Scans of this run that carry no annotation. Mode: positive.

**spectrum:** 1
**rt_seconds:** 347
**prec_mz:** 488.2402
• m_z: 132.0796, h: 2920
• m_z: 201.1382, h: 6884
• m_z: 211.1439, h: 2263
• m_z: 229.1331, h: 5878
• m_z: 229.1541, h: 3720
• m_z: 241.1550, h: 2447
• m_z: 257.1283, h: 9999
• m_z: 258.1313, h: 1755
• m_z: 326.2077, h: 4885
• m_z: 485.2762, h: 3945

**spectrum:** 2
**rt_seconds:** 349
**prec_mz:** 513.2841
• m_z: 116.0695, h: 572
• m_z: 171.1491, h: 2656
• m_z: 199.1437, h: 2057
• m_z: 229.1548, h: 549
• m_z: 245.1133, h: 9999
• m_z: 246.1162, h: 1072
• m_z: 342.1805, h: 611
• m_z: 414.2188, h: 1842
• m_z: 414.7188, h: 809
• m_z: 455.2644, h: 837

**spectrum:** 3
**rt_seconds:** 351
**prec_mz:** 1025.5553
• m_z: 197.1284, h: 4636
• m_z: 342.1812, h: 5302
• m_z: 455.2654, h: 5634
• m_z: 572.3446, h: 4565
• m_z: 583.3234, h: 7084
• m_z: 682.3916, h: 5610
• m_z: 781.4582, h: 3462
• m_z: 827.4253, h: 5849
• m_z: 828.4155, h: 6777
• m_z: 1025.5554, h: 9999

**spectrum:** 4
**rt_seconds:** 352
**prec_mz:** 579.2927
• m_z: 116.0693, h: 4082
• m_z: 226.1549, h: 1167
• m_z: 229.1547, h: 2549
• m_z: 230.1128, h: 1022
• m_z: 244.1293, h: 649
• m_z: 254.1501, h: 883
• m_z: 302.1505, h: 774
• m_z: 326.2076, h: 9999
• m_z: 327.2108, h: 1454
• m_z: 576.3492, h: 738

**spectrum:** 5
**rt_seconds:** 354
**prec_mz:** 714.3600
• m_z: 116.0700, h: 600
• m_z: 147.0759, h: 959
• m_z: 213.1234, h: 498
• m_z: 227.1019, h: 415
• m_z: 229.1549, h: 1658
• m_z: 230.1134, h: 600
• m_z: 244.1289, h: 9999
• m_z: 245.1322, h: 1277
• m_z: 326.2079, h: 524
• m_z: 714.3666, h: 911

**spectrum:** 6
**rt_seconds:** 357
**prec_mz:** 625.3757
• m_z: 116.0694, h: 9999
• m_z: 211.1446, h: 1550
• m_z: 213.0858, h: 1080
• m_z: 215.1383, h: 1221
• m_z: 217.0817, h: 2986
• m_z: 229.1543, h: 5236
• m_z: 230.1131, h: 1305
• m_z: 244.1295, h: 2186
• m_z: 326.2074, h: 1194
• m_z: 344.1809, h: 4179

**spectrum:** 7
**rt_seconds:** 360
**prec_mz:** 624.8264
• m_z: 116.0694, h: 9999
• m_z: 215.1394, h: 1862
• m_z: 217.0814, h: 3447
• m_z: 229.1538, h: 3566
• m_z: 243.1334, h: 1737
• m_z: 245.1133, h: 1651
• m_z: 326.2064, h: 2021
• m_z: 344.1817, h: 6302
• m_z: 527.1943, h: 2197
• m_z: 624.8303, h: 4936

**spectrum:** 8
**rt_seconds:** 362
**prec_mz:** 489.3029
• m_z: 116.0697, h: 9999
• m_z: 117.0733, h: 490
• m_z: 120.0799, h: 1742
• m_z: 183.1496, h: 850
• m_z: 211.1447, h: 830
• m_z: 217.1337, h: 864
• m_z: 229.1547, h: 1512
• m_z: 231.1125, h: 960
• m_z: 245.1297, h: 790
• m_z: 489.3054, h: 674

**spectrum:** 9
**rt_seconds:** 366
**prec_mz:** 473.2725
• m_z: 116.0697, h: 6977
• m_z: 120.0797, h: 9999
• m_z: 126.0541, h: 2768
• m_z: 155.0811, h: 2783
• m_z: 165.1011, h: 4060
• m_z: 217.1326, h: 6113
• m_z: 229.1542, h: 3642
• m_z: 245.1276, h: 6235
• m_z: 376.2238, h: 3818
• m_z: 473.2755, h: 8817

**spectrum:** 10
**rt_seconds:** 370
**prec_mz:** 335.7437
• m_z: 98.0586, h: 862
• m_z: 120.0798, h: 9999
• m_z: 126.0542, h: 1255
• m_z: 132.1012, h: 3078
• m_z: 171.1490, h: 2905
• m_z: 183.1309, h: 1499
• m_z: 195.1128, h: 1481
• m_z: 199.1441, h: 1894
• m_z: 217.1335, h: 1146
• m_z: 296.1969, h: 925

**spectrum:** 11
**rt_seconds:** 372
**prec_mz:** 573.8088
• m_z: 116.0696, h: 8295
• m_z: 229.1541, h: 9999
• m_z: 230.1122, h: 2224
• m_z: 244.1276, h: 2147
• m_z: 326.2053, h: 3635
• m_z: 360.1924, h: 2492
• m_z: 474.7443, h: 9770
• m_z: 475.2423, h: 5224
• m_z: 475.7413, h: 3657
• m_z: 571.3140, h: 2500

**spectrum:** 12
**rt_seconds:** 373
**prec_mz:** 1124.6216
• m_z: 229.1541, h: 6791
• m_z: 344.1828, h: 6596
• m_z: 455.2649, h: 7197
• m_z: 473.2753, h: 9999
• m_z: 583.3235, h: 7109
• m_z: 584.3101, h: 9662
• m_z: 926.4932, h: 7143
• m_z: 927.4768, h: 9965
• m_z: 928.4788, h: 6157
• m_z: 1124.6237, h: 7197

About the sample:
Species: Photorhabdus or Xenorhabdus
Instrument: impact
Preparation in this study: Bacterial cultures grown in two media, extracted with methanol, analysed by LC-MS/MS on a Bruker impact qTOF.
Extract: methanol
Method: Bruker impact qTOF LC-MS/MS
Material: bacterial culture extract
Title: PhotoXeno Thai screen
Repository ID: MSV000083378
